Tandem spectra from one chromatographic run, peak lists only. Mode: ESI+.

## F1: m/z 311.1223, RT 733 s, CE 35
| m/z | rel. int. |
|---|---|
| 275.0134 | 22 |
| 293.0649 | 100 |

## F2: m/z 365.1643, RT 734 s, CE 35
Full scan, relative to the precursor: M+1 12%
| m/z | rel. int. |
|---|---|
| 161.0780 | 3 |
| 175.0653 | 4 |
| 183.0281 | 10 |
| 203.1137 | 12 |
| 205.2140 | 14 |
| 217.1072 | 5 |
| 256.8899 | 4 |
| 263.0415 | 3 |
| 266.8964 | 6 |
| 274.1380 | 100 |
| 275.2233 | 5 |
| 305.2491 | 30 |
| 329.1220 | 7 |
| 347.1507 | 36 |

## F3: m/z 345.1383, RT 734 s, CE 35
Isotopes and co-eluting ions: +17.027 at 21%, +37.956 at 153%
| m/z | rel. int. |
|---|---|
| 146.9892 | 11 |
| 164.9887 | 13 |
| 182.9580 | 100 |

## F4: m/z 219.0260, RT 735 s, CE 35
| m/z | rel. int. |
|---|---|
| 100.8825 | 4 |
| 110.9516 | 3 |
| 156.9504 | 3 |
| 171.1104 | 6 |
| 172.9694 | 65 |
| 183.1927 | 13 |
| 190.9760 | 14 |
| 201.0890 | 100 |

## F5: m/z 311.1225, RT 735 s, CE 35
| m/z | rel. int. |
|---|---|
| 275.0193 | 23 |
| 293.1090 | 100 |

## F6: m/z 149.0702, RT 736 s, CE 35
| m/z | rel. int. |
|---|---|
| 102.9305 | 19 |
| 130.9343 | 100 |

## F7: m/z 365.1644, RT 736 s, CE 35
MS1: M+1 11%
| m/z | rel. int. |
|---|---|
| 114.0483 | 4 |
| 131.0734 | 4 |
| 162.1733 | 4 |
| 164.8430 | 3 |
| 185.0969 | 12 |
| 204.0670 | 20 |
| 205.1208 | 11 |
| 219.2757 | 8 |
| 221.0918 | 7 |
| 244.2890 | 6 |
| 275.2058 | 100 |
| 290.2303 | 5 |
| 306.0375 | 4 |
| 330.0890 | 3 |
| 348.1760 | 22 |

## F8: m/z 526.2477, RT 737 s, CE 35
| m/z | rel. int. |
|---|---|
| 185.1279 | 15 |
| 276.0684 | 11 |
| 347.0533 | 100 |
| 355.2233 | 51 |
| 365.1250 | 24 |
| 417.1143 | 18 |
| 427.9655 | 92 |
| 435.8134 | 37 |
| 507.1296 | 26 |
| 507.8334 | 26 |

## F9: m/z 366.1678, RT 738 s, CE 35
| m/z | rel. int. |
|---|---|
| 124.0620 | 4 |
| 147.9328 | 15 |
| 205.0862 | 14 |
| 205.9829 | 8 |
| 265.7016 | 6 |
| 275.1685 | 100 |
| 276.2068 | 8 |
| 319.8763 | 11 |
| 322.1994 | 9 |
| 330.1932 | 8 |
| 339.0907 | 7 |
| 348.0408 | 3 |

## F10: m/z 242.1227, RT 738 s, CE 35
| m/z | rel. int. |
|---|---|
| 98.0491 | 7 |
| 114.8479 | 18 |
| 120.0246 | 8 |
| 131.0045 | 8 |
| 140.0504 | 8 |
| 141.0567 | 8 |
| 159.0609 | 10 |
| 163.1407 | 14 |
| 163.9672 | 14 |
| 171.1684 | 18 |
| 181.9559 | 13 |
| 183.1768 | 66 |
| 187.9582 | 19 |
| 196.0701 | 11 |
| 200.1729 | 36 |
| 200.9266 | 15 |
| 206.1711 | 32 |
| 207.2274 | 12 |
| 212.0940 | 9 |
| 214.0346 | 39 |
| 223.0246 | 23 |
| 224.1649 | 100 |

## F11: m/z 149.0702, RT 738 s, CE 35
| m/z | rel. int. |
|---|---|
| 103.0182 | 16 |
| 130.9025 | 100 |

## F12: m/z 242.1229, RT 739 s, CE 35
| m/z | rel. int. |
|---|---|
| 85.0180 | 18 |
| 153.9254 | 4 |
| 164.8982 | 6 |
| 167.9703 | 11 |
| 171.1042 | 16 |
| 172.9290 | 8 |
| 182.0308 | 18 |
| 183.0584 | 100 |
| 196.1586 | 17 |
| 197.1227 | 26 |
| 200.2373 | 17 |
| 211.1192 | 7 |
| 214.2261 | 31 |
| 218.9917 | 16 |
| 224.1285 | 33 |
| 226.1734 | 24 |
| 228.0945 | 8 |
| 233.0125 | 49 |

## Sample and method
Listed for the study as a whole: Petroselinum crispum, blank sample
Acquired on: LTQ-FT (Thermo Fisher Scientific)
Run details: treatment: greenhouse grown, 15N labeled; tissue: shoot; organism: Petroselinum crispum; cultivar: Paramount
Study: LC-MS analysis of parsley
Repository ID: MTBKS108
